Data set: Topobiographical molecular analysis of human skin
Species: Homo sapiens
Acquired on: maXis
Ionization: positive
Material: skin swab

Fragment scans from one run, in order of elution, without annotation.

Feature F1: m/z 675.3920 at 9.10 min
673.483, 19
672.505, 22
672.021, 14
665.470, 14
656.647, 17
655.476, 15
647.427, 18
641.436, 15
640.931, 15
640.440, 36
620.465, 14
614.489, 20
575.430, 14
571.410, 14
556.424, 19
555.427, 36
386.827, 16
383.253, 18
383.133, 14
367.206, 15
365.134, 100
337.102, 66
327.279, 15
297.276, 15
287.148, 21
283.262, 57
269.726, 15
261.117, 14
243.193, 22
239.161, 14
239.085, 15
214.155, 14
195.064, 19
167.088, 15
149.060, 18
121.100, 16

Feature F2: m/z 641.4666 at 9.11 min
639.473, 18
638.969, 40
638.469, 100
637.966, 82
630.455, 3
629.958, 5
629.450, 5
429.284, 2
411.354, 4
371.245, 2
369.260, 2
330.239, 3
301.217, 4
272.195, 2
231.197, 3
185.131, 2
173.155, 4
117.091, 3
115.111, 3

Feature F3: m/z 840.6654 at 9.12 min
838.894, 8
837.645, 8
830.524, 8
727.358, 8
717.648, 7
684.396, 8
675.391, 8
631.435, 7
609.934, 8
587.372, 8
555.381, 7
548.147, 7
443.313, 8
427.795, 9
369.782, 8
365.131, 11
357.277, 7
349.209, 7
344.193, 7
341.270, 9
298.738, 8
270.707, 9
269.253, 9
245.752, 8
229.140, 7
228.202, 24
227.200, 100
225.178, 7
215.181, 7
199.167, 8
190.901, 8
175.127, 7
163.085, 10
137.130, 7
134.828, 8
117.089, 7

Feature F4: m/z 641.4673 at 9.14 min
639.472, 18
638.969, 44
638.468, 100
637.967, 70
630.454, 4
629.956, 7
629.451, 8
371.236, 3
301.719, 2
301.217, 2
272.197, 2
243.174, 4
231.195, 4
185.134, 2
173.155, 6
115.111, 3

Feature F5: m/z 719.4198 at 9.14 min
717.495, 56
717.010, 92
716.553, 56
716.505, 75
715.534, 36
710.051, 41
641.945, 36
621.428, 36
599.446, 100
495.223, 41
437.343, 42
423.328, 36
411.275, 58
403.254, 39
381.108, 37
365.134, 44
331.238, 81
310.319, 39
302.043, 34
287.156, 41
284.278, 36
278.867, 37
273.205, 37
239.090, 68
232.212, 34
221.076, 37
209.166, 34
206.139, 44
203.164, 47
195.141, 39
186.121, 41
177.117, 44
169.125, 37
133.088, 37
107.943, 39
100.087, 37

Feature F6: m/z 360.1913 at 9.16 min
358.239, 3
241.142, 2
164.078, 16
163.076, 100
107.965, 2
106.036, 3
105.033, 35

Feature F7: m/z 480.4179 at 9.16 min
466.383, 9
465.377, 6
459.828, 9
436.362, 10
435.365, 7
430.299, 9
404.244, 8
369.786, 9
338.114, 8
313.212, 9
283.025, 7
253.007, 8
249.135, 8
228.998, 9
179.106, 100
164.921, 8
161.099, 20
151.108, 10
147.078, 11
146.070, 8
143.115, 9
141.111, 10
133.104, 9
112.085, 9
111.045, 25
105.073, 9

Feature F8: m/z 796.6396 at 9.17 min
794.568, 7
793.664, 6
700.553, 10
571.854, 5
555.353, 5
508.343, 6
475.361, 5
467.324, 5
387.277, 5
383.203, 5
365.140, 13
361.233, 5
337.113, 4
325.290, 4
303.215, 7
303.191, 4
277.153, 6
273.182, 6
261.075, 4
256.227, 4
255.938, 4
255.226, 6
249.205, 5
244.168, 6
235.128, 5
232.183, 6
231.187, 6
229.207, 5
228.204, 25
227.199, 100
217.160, 4
199.169, 8
178.992, 4
173.149, 5
137.056, 4
105.065, 4

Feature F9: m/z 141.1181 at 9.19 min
128.962, 13
126.976, 20
121.045, 17
117.976, 13
116.974, 28
114.053, 13
112.087, 100
98.075, 17

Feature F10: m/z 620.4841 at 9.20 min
618.460, 33
618.138, 100
617.798, 50
617.438, 72
506.771, 19
476.020, 19
471.010, 20
439.333, 21
385.807, 20
365.137, 52
364.255, 20
359.757, 21
334.309, 21
291.219, 22
277.080, 19
270.223, 24
269.720, 40
258.227, 20
243.174, 20
233.174, 23
214.157, 23
204.155, 23
175.134, 27
173.152, 55
171.140, 36
117.091, 20

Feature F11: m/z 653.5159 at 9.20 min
651.523, 7
635.604, 6
558.849, 6
495.369, 5
491.363, 6
446.803, 5
415.259, 5
405.861, 5
380.247, 7
379.237, 6
371.236, 8
365.132, 7
362.928, 6
361.237, 9
339.333, 5
339.115, 7
338.104, 35
337.105, 100
326.309, 5
324.308, 6
314.205, 5
313.198, 10
304.234, 5
289.166, 5
255.166, 5
249.148, 7
231.127, 5
225.157, 5
223.130, 5
215.134, 6
210.127, 6
181.118, 5
173.151, 5
166.128, 5
141.113, 5
141.091, 5

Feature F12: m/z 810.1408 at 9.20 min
808.520, 18
808.459, 15
807.526, 14
807.507, 15
807.450, 48
806.574, 21
802.595, 18
802.088, 13
801.105, 24
755.541, 14
680.796, 14
656.515, 13
643.896, 15
603.577, 16
507.331, 13
496.392, 13
496.046, 14
487.308, 13
473.971, 13
469.281, 13
367.145, 13
366.143, 67
365.138, 100
365.003, 13
351.237, 13
340.239, 16
337.091, 13
283.262, 31
269.253, 19
231.209, 14
199.175, 13
176.133, 13
132.106, 14
117.092, 20
116.079, 15

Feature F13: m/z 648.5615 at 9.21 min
645.483, 18
633.520, 8
631.522, 12
621.423, 8
588.457, 8
577.077, 8
534.450, 8
525.356, 8
520.913, 8
478.026, 12
431.318, 10
365.139, 16
338.103, 19
337.105, 100
324.888, 9
323.293, 19
321.243, 10
320.737, 8
307.231, 9
305.206, 9
283.253, 9
277.232, 8
273.189, 17
255.242, 9
235.192, 8
231.139, 7
227.202, 9
225.178, 9
214.161, 8
213.103, 9
209.117, 8
201.163, 9
175.130, 7
151.111, 7
119.085, 9
117.091, 15

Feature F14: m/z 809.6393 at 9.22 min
808.023, 10
807.874, 9
807.574, 13
807.525, 15
807.438, 13
806.652, 13
806.571, 19
806.069, 9
805.580, 10
801.617, 9
791.520, 9
685.504, 10
640.440, 8
496.188, 9
470.337, 8
469.329, 9
463.365, 10
366.138, 22
365.135, 100
337.098, 11
321.236, 9
313.194, 10
311.308, 11
295.264, 9
284.305, 9
284.262, 14
283.264, 8
261.107, 9
233.174, 10
231.194, 12
227.199, 13
175.135, 11
173.157, 11
157.128, 9
117.093, 9
115.112, 28

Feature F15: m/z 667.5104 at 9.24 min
666.009, 22
665.512, 76
665.011, 100
664.508, 78
664.005, 7
661.850, 8
658.481, 10
657.499, 8
656.495, 10
655.998, 13
648.455, 7
515.356, 8
444.340, 7
443.305, 7
388.275, 7
365.133, 8
347.282, 20
330.236, 7
298.752, 8
293.218, 9
255.120, 7
231.200, 10
201.073, 7
173.154, 12
173.096, 7
118.095, 7
117.091, 7
115.076, 8
94.066, 7

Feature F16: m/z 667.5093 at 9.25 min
665.511, 34
665.010, 90
664.509, 100
664.425, 6
663.441, 5
659.151, 5
658.477, 7
656.996, 6
656.496, 14
655.997, 14
427.307, 5
388.268, 5
365.133, 7
357.822, 6
309.228, 6
289.236, 6
257.014, 4
255.131, 4
231.191, 4
229.146, 5
214.161, 4
175.131, 8
173.155, 20
153.126, 5
132.102, 4
117.091, 7
115.113, 6
113.106, 4

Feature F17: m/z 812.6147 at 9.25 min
810.761, 5
810.620, 43
810.113, 64
809.614, 100
808.583, 5
802.595, 5
802.105, 5
802.032, 5
801.109, 5
646.538, 5
645.497, 5
611.412, 5
499.350, 6
454.353, 5
405.320, 5
386.800, 5
366.142, 11
365.136, 47
364.316, 5
337.103, 7
290.236, 5
273.175, 5
265.171, 5
233.184, 8
231.196, 6
205.139, 5
185.135, 5
173.155, 15
157.121, 5
117.089, 17
115.111, 15
99.077, 5

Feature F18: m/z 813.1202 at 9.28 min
811.612, 11
811.340, 11
811.118, 30
810.615, 71
810.113, 100
809.612, 87
809.431, 11
759.979, 8
624.818, 8
619.482, 8
563.427, 12
561.418, 8
499.341, 23
485.348, 11
414.834, 8
375.200, 11
367.141, 9
366.132, 18
365.135, 63
337.102, 14
328.258, 8
287.269, 9
269.703, 9
243.236, 8
241.194, 9
233.171, 18
231.195, 17
203.165, 8
185.132, 9
173.156, 20
159.136, 14
117.090, 23
115.111, 17

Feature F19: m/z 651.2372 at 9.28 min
649.532, 8
648.494, 6
647.451, 5
613.454, 6
494.334, 6
449.353, 6
411.359, 13
379.256, 9
365.136, 8
361.232, 11
355.276, 6
353.188, 5
339.106, 14
338.210, 5
338.108, 23
337.104, 100
299.243, 6
297.168, 12
295.158, 5
283.253, 6
281.249, 6
273.205, 6
233.170, 10
201.161, 6
197.137, 5
192.150, 5
181.115, 5
175.129, 6
174.139, 6
173.148, 6
157.121, 5
145.060, 7
134.109, 8
117.092, 5
105.069, 6
99.044, 6

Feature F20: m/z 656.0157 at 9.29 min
654.498, 15
653.572, 18
653.525, 35
653.495, 53
463.366, 17
411.359, 18
401.225, 50
379.250, 23
365.820, 15
365.284, 17
362.235, 17
357.795, 18
356.782, 24
338.106, 54
337.109, 17
328.752, 17
327.758, 41
312.192, 15
309.281, 22
307.747, 16
301.218, 26
289.235, 22
270.224, 23
269.720, 48
250.204, 19
243.176, 21
241.200, 20
232.198, 17
231.196, 50
205.151, 18
175.135, 21
174.156, 23
173.154, 100
117.091, 34
115.113, 24

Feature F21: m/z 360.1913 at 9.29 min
299.680, 2
164.078, 13
163.076, 100
106.035, 3
105.033, 45

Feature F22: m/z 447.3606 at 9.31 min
433.209, 6
406.322, 7
405.352, 5
371.198, 5
365.133, 16
365.034, 5
340.114, 5
307.200, 5
295.260, 5
195.118, 6
168.040, 7
167.033, 46
150.027, 9
149.111, 6
149.023, 100
148.924, 6
141.164, 13
122.025, 5
121.027, 9
110.034, 6
109.103, 6
107.964, 5

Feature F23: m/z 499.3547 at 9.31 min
497.369, 81
496.387, 42
496.024, 58
483.408, 64
480.403, 39
465.392, 61
459.338, 61
370.907, 53
365.130, 50
323.324, 53
274.930, 53
265.168, 53
260.931, 53
244.239, 53
214.179, 61
195.138, 81
188.106, 56
177.111, 100
143.073, 69
123.112, 53
115.077, 61
95.049, 56

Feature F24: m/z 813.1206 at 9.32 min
811.484, 7
811.119, 29
810.613, 59
810.117, 59
809.611, 55
809.084, 4
538.429, 4
500.347, 7
499.338, 24
487.310, 4
469.334, 6
429.282, 5
427.308, 7
416.306, 4
387.269, 4
371.243, 3
367.145, 7
366.139, 30
365.136, 100
356.788, 5
338.109, 5
337.104, 10
311.213, 5
289.240, 6
233.176, 4
231.196, 8
215.162, 4
206.154, 3
175.137, 7
173.154, 17
117.091, 7
115.111, 13
115.076, 5

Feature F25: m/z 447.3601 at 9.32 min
445.371, 3
427.314, 5
385.191, 4
376.202, 4
371.382, 4
365.130, 7
318.953, 4
313.877, 4
311.336, 3
309.276, 3
307.187, 3
276.135, 3
257.135, 4
243.943, 4
227.005, 4
223.116, 4
218.081, 4
168.038, 7
167.035, 28
158.963, 4
150.026, 11
149.023, 100
142.166, 4
141.165, 10
137.134, 4
133.088, 4
122.032, 9
121.033, 4
107.966, 4

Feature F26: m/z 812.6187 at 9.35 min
810.616, 61
810.116, 100
809.612, 75
809.538, 5
809.123, 3
808.993, 3
801.096, 3
601.430, 3
500.342, 5
499.342, 10
487.318, 3
445.314, 4
371.232, 5
365.134, 22
337.100, 3
291.227, 3
289.234, 6
283.262, 7
272.197, 6
255.153, 4
249.151, 3
243.181, 3
231.193, 10
175.134, 5
173.154, 14
117.093, 7
116.115, 4
115.111, 20

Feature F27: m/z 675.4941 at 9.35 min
673.878, 3
673.827, 3
673.545, 5
673.502, 8
673.464, 4
672.960, 3
672.589, 7
671.955, 3
666.972, 4
666.454, 9
659.489, 3
587.450, 3
566.854, 3
377.318, 3
368.201, 4
366.138, 7
365.136, 100
364.142, 3
363.254, 3
337.104, 48
317.169, 3
309.278, 3
284.268, 3
283.260, 11
269.723, 3
255.232, 7
251.126, 4
227.195, 3
208.152, 3
207.060, 3
141.111, 3
127.145, 3

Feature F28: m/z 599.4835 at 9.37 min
597.471, 4
584.966, 3
561.458, 3
467.359, 3
452.935, 3
413.369, 5
412.366, 19
411.362, 100
353.342, 3
345.201, 3
319.168, 3
315.179, 3
313.270, 5
297.691, 3
295.190, 7
282.257, 5
281.239, 3
278.178, 3
277.186, 5
269.250, 3
267.233, 3
195.149, 3
191.066, 4
189.163, 4
183.096, 5
157.101, 7
151.113, 3
147.124, 3
141.114, 5
137.095, 3
135.117, 3
133.066, 3
129.069, 5
121.063, 3
107.047, 4
95.087, 3

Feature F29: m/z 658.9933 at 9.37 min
657.001, 33
656.497, 67
655.994, 50
618.498, 9
569.936, 9
531.399, 9
485.346, 10
427.313, 10
423.325, 11
394.805, 16
369.260, 9
359.274, 10
349.258, 18
309.278, 34
299.736, 9
299.241, 9
298.741, 21
289.244, 11
272.194, 9
270.223, 9
269.722, 13
269.245, 12
253.220, 10
243.176, 11
241.197, 16
234.177, 13
233.174, 26
232.199, 13
231.195, 32
214.151, 9
191.126, 12
185.138, 9
174.157, 14
173.152, 100
117.091, 19
115.112, 28

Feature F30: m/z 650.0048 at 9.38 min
648.422, 5
647.549, 4
647.468, 5
646.539, 8
644.952, 3
617.424, 2
562.913, 2
433.340, 2
423.353, 2
379.263, 2
365.134, 3
340.265, 3
339.111, 5
338.106, 16
337.105, 100
321.236, 2
290.239, 3
283.207, 2
281.247, 3
264.854, 3
255.234, 4
255.061, 3
249.198, 2
249.148, 2
239.167, 2
233.239, 3
232.187, 2
174.157, 2
173.153, 3
157.118, 3
151.091, 2
133.075, 2
117.093, 10
115.116, 4
107.966, 3
101.064, 2

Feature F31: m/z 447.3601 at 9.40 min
365.139, 2
307.191, 4
168.036, 3
167.034, 31
150.026, 12
149.024, 100
141.163, 5
121.029, 4

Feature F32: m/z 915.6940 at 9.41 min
913.710, 8
913.668, 7
913.226, 8
912.604, 6
789.985, 12
769.977, 7
677.979, 22
655.996, 7
631.431, 9
606.320, 9
563.999, 8
472.959, 8
471.327, 8
470.328, 51
469.397, 7
469.330, 100
469.273, 7
447.346, 7
433.936, 13
385.773, 6
321.935, 7
319.926, 7
289.245, 8
289.184, 11
272.191, 9
247.929, 6
245.939, 9
243.178, 8
189.012, 6
177.095, 7
173.155, 7
173.059, 8
159.141, 7
143.106, 7
115.075, 7
109.099, 9

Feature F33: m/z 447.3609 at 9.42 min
445.337, 4
436.105, 3
433.208, 3
405.355, 3
366.133, 2
365.135, 9
338.108, 2
337.195, 2
295.226, 2
294.946, 3
285.248, 2
277.922, 2
250.899, 2
243.941, 2
238.000, 2
233.227, 2
226.954, 2
223.882, 2
216.923, 2
195.126, 3
192.941, 3
168.038, 4
167.034, 48
151.029, 5
150.026, 13
149.024, 100
141.164, 9
123.112, 2
122.031, 3
121.028, 4
112.091, 2
107.968, 2
106.086, 2
105.030, 3
98.993, 2
93.032, 3

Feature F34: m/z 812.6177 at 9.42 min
810.705, 2
810.620, 38
810.118, 100
809.612, 57
808.693, 2
801.094, 3
659.468, 2
407.298, 3
366.140, 9
365.137, 35
298.737, 2
249.204, 2
241.201, 2
233.173, 4
231.195, 2
175.133, 2
174.155, 5
173.154, 8
159.137, 2
117.093, 4
115.112, 8

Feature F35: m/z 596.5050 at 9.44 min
594.452, 8
593.508, 6
593.465, 6
591.384, 6
580.487, 6
577.503, 6
561.433, 8
553.429, 7
412.380, 6
411.371, 7
384.033, 6
313.272, 6
309.276, 7
297.249, 6
296.194, 25
295.191, 100
294.180, 9
293.168, 12
279.231, 6
278.186, 10
277.181, 17
242.165, 6
225.110, 6
213.115, 11
195.098, 13
189.125, 7
184.109, 6
183.102, 28
175.011, 6
167.104, 9
151.106, 6
149.094, 10
133.100, 6
126.100, 10
125.066, 7
105.073, 7

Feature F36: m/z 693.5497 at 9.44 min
691.734, 33
691.577, 54
691.451, 42
690.636, 39
689.613, 33
688.532, 36
686.838, 37
686.014, 33
685.523, 100
685.012, 49
503.344, 36
490.800, 37
463.374, 34
405.309, 43
387.234, 34
383.223, 33
381.100, 46
379.267, 33
365.135, 42
361.283, 33
281.219, 33
255.232, 39
232.214, 33
232.187, 33
229.164, 36
215.181, 36
173.154, 82
148.963, 34
117.091, 33
107.966, 31

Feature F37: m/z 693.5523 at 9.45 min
691.617, 30
691.498, 44
691.031, 44
690.605, 56
690.493, 35
686.017, 52
685.021, 80
683.709, 32
600.766, 31
505.349, 43
444.834, 30
327.067, 31
309.283, 39
301.221, 31
297.197, 30
277.213, 30
272.199, 51
270.720, 33
256.237, 43
241.207, 31
203.162, 35
173.153, 100
135.105, 33
117.092, 58
115.112, 82
101.097, 30

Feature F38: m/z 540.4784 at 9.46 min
538.533, 14
537.535, 14
524.497, 7
523.488, 11
522.496, 31
505.809, 8
504.479, 19
492.478, 9
339.242, 9
310.319, 12
300.256, 7
285.829, 8
283.283, 13
283.180, 8
282.280, 14
264.279, 9
261.146, 9
251.263, 8
250.254, 23
227.209, 15
211.132, 100
209.102, 8
207.166, 7
194.127, 8
193.120, 25
193.022, 8
175.110, 8
151.111, 7
148.122, 14
135.082, 7
133.101, 22
131.087, 8
125.061, 7
119.082, 15
117.090, 8
99.044, 7

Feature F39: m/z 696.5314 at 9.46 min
694.854, 5
694.530, 48
694.034, 100
693.530, 70
692.588, 6
686.025, 5
685.514, 10
685.024, 6
679.546, 5
679.473, 5
456.785, 4
336.778, 5
310.280, 5
309.275, 5
297.283, 4
289.246, 5
270.229, 5
255.154, 5
233.174, 7
231.193, 7
212.180, 5
175.131, 6
173.152, 19
119.080, 7
117.090, 15
115.111, 13

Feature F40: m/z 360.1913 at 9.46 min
358.367, 2
164.080, 17
163.075, 100
155.111, 2
107.966, 3
106.038, 3
105.033, 40
101.948, 2
